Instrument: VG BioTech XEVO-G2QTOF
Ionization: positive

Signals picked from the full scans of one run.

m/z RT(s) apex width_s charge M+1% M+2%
128.955 4 5.9e2 1 - - -
139.964 4 3.2e2 1 - - -
143.960 4 4.4e2 3 - - -
163.944 5 4.1e2 1 - - -
135.953 6 3.3e2 1 - - -
118.948 6 4.1e2 1 - - -
182.987 6 6.2e2 1 - - -
135.942 7 6.3e2 2 - - -
186.955 8 8.5e2 1 - - -
163.944 8 4.3e2 1 - - -
118.939 8 3.5e2 2 - - -
143.959 9 4.9e2 3 - - -
158.003 9 3.6e2 4 - - -
145.930 9 3.5e2 3 - - -
158.004 10 4.5e2 1 - - -
139.965 10 3.2e2 3 - - -
159.970 10 4.5e2 3 - - -
163.939 11 3.3e2 1 - - -
145.928 11 3.8e2 1 - - -
158.006 11 3.6e2 1 - - -
142.962 12 3.1e2 1 - - -
163.939 12 4.2e2 3 - - -
158.002 12 4.0e2 3 - - -
96.962 13 3.4e2 1 - - -
117.935 14 5.1e2 3 - - -
158.007 14 3.5e2 0 - - -
143.959 15 4.6e2 2 - - -
159.967 15 5.3e2 3 - - -
158.007 16 3.2e2 1 - - -
143.962 16 3.3e2 1 - - -
145.929 16 3.2e2 2 - - -
163.942 16 5.1e2 1 - - -
186.959 16 8.6e2 1 - - -
97.970 17 3.9e2 2 - - -
117.936 18 4.3e2 1 - - -
107.951 18 3.9e2 0 - - -
143.963 18 3.3e2 1 - - -
158.002 18 3.8e2 4 - - -
145.929 19 3.4e2 4 1 20 -
159.968 20 4.8e2 1 - - -
184.987 20 3.4e2 2 - - -
142.960 20 3.5e2 2 - - -
163.936 21 3.2e2 1 - - -
182.985 21 6.5e2 5 - - -
107.951 22 3.5e2 1 - - -
159.969 23 3.4e2 2 1 16 -
143.956 24 3.6e2 1 - - -
163.939 25 4.4e2 1 - - -
143.962 25 4.6e2 1 - - -
143.960 25 3.3e2 3 - - -
156.968 26 3.4e2 2 - - -
158.002 26 3.6e2 2 - - -
118.943 27 4.4e2 2 - - -
143.959 28 4.8e2 2 - - -
159.968 28 4.8e2 3 - - -
186.952 28 4.2e2 1 - - -
113.963 29 4.9e2 1 - - -
118.941 29 4.0e2 1 - - -
159.964 29 3.4e2 1 - - -
118.944 29 4.0e2 2 - - -
159.970 30 4.4e2 4 - - -
117.936 31 3.7e2 2 - - -
139.964 31 3.1e2 2 1 15 -
163.939 31 5.6e2 2 - - -
184.986 31 3.7e2 1 - - -
142.962 31 3.2e2 3 - - -
184.987 34 3.2e2 4 - - -
143.960 34 3.6e2 4 - - -
118.947 34 3.3e2 1 - - -
145.931 34 5.1e2 1 - - -
158.003 35 4.8e2 1 - - -
97.970 35 3.9e2 2 - - -
143.960 35 5.2e2 1 - - -
142.959 35 3.5e2 2 - - -
182.985 36 5.3e2 2 1 14 -
117.933 36 3.9e2 5 - - -
158.005 36 3.2e2 1 - - -
135.946 36 8.3e2 11 - - -
159.969 36 4.2e2 1 - - -
158.006 38 3.6e2 0 - - -
163.941 38 5.3e2 1 - - -
145.930 38 3.2e2 3 - - -
158.003 38 3.4e2 2 - - -
143.959 39 4.1e2 4 - - -
139.966 40 3.9e2 1 - - -
159.968 40 4.3e2 1 - - -
159.972 40 3.2e2 1 - - -
145.930 40 3.2e2 1 - - -
135.946 41 7.8e2 4 - - -
118.944 41 4.3e2 6 - - -
163.944 41 3.5e2 2 - - -
128.951 41 7.9e2 3 - - -
182.987 41 4.6e2 4 - - -
163.939 41 3.1e2 1 - - -
128.956 42 3.5e2 1 - - -
88.994 42 4.7e2 1 - - -
134.003 42 4.4e2 1 - - -
158.016 43 3.7e2 1 - - -
68.985 43 5.7e2 1 - - -
231.923 43 4.3e2 1 - - -
354.944 43 3.7e2 1 - - -
232.928 43 3.5e2 2 - - -
411.921 43 6.5e2 1 - - -
271.952 43 5.5e2 1 - - -
244.000 43 5.1e2 1 - - -
524.903 43 4.5e2 1 - - -
255.943 43 4.2e2 2 - - -
613.898 43 3.8e2 1 - - -
158.010 43 3.5e2 1 - - -
228.970 43 5.7e2 3 - - -
227.988 43 4.1e2 1 - - -
255.938 43 4.0e2 2 - - -
287.963 43 3.8e2 1 - - -
220.979 43 5.4e2 1 - - -
240.955 43 3.8e2 1 - - -
452.898 44 4.6e2 1 - - -
611.910 44 3.8e2 1 - - -
356.934 44 3.3e2 1 - - -
528.910 44 3.2e2 3 - - -
413.879 44 5.8e2 2 - - -
450.906 44 7.4e2 2 - - -
158.013 44 5.4e2 3 - - -
82.538 44 8.6e2 3 - - -
88.991 44 8.3e2 3 - - -
498.911 44 6.3e2 1 - - -
496.910 44 6.3e2 3 - - -
583.891 44 3.5e2 2 - - -
470.911 44 3.3e2 1 - - -
583.899 44 5.0e2 2 2 36 -
297.947 44 4.7e2 2 - - -
610.893 44 4.5e2 2 - - -
160.994 44 3.6e2 2 - - -
115.990 44 8.4e2 2 - - -
116.984 44 6.2e2 1 - - -
185.963 44 6.1e2 2 - - -
298.944 44 6.1e2 3 - - -
186.959 44 5.5e2 1 - - -
288.957 44 5.5e2 2 - - -
66.017 44 4.2e2 1 - - -
116.987 44 8.3e2 3 - - -
220.983 44 8.0e2 1 - - -
612.894 44 7.2e2 2 - - -
87.995 44 7.1e2 3 - - -
413.924 44 6.9e2 2 - - -
354.935 44 6.8e2 2 - - -
219.985 44 6.0e2 1 - - -
499.915 44 4.3e2 1 - - -
231.919 44 3.9e2 2 - - -
423.958 44 3.2e2 2 - - -
356.925 44 3.2e2 1 - - -
243.001 44 7.6e2 1 - - -
643.883 44 5.7e2 1 1 58 -
157.017 44 5.6e2 3 - - -
584.891 44 4.7e2 2 - - -
272.940 44 4.2e2 1 - - -
263.936 44 4.1e2 1 - - -
240.958 44 3.3e2 1 - - -
468.914 44 3.2e2 1 - - -
227.985 45 6.2e2 2 - - -
498.902 45 5.6e2 1 - - -
414.876 45 4.1e2 3 - - -
100.025 45 3.7e2 3 - - -
452.903 45 7.2e2 1 - - -
66.020 45 5.0e2 3 - - -
337.972 45 3.8e2 3 - - -
271.948 45 6.1e2 3 - - -
244.000 45 4.9e2 1 - - -
287.960 45 4.8e2 3 - - -
309.976 45 3.9e2 1 - - -
613.891 45 3.7e2 2 - - -
644.881 45 3.6e2 2 - - -
585.893 45 3.2e2 2 - - -
582.899 45 5.2e2 2 2 44 -
94.546 45 3.9e2 1 - - -
107.001 45 6.8e2 2 - - -
643.903 45 3.9e2 1 - - -
113.013 45 3.2e2 1 - - -
524.916 45 6.8e2 1 - - -
451.906 45 5.7e2 2 - - -
87.992 45 5.1e2 1 - - -
123.041 45 4.2e2 3 - - -
496.902 45 4.2e2 1 - - -
243.996 45 3.8e2 1 - - -
231.915 45 3.6e2 0 - - -
288.960 45 6.2e2 1 - - -
220.983 45 5.1e2 1 - - -
140.964 45 3.9e2 1 - - -
265.932 45 3.8e2 2 - - -
525.899 45 3.6e2 1 - - -
468.913 45 3.3e2 1 - - -
356.936 45 4.1e2 1 - - -
611.897 46 6.4e2 3 - - -
220.979 46 4.6e2 1 - - -
198.941 46 4.2e2 1 - - -
499.907 46 3.5e2 1 - - -
610.892 46 3.9e2 1 - - -
203.976 46 8.6e2 1 - - -
314.955 46 8.3e2 3 - - -
149.954 46 4.8e2 1 - - -
254.949 46 3.5e2 0 - - -
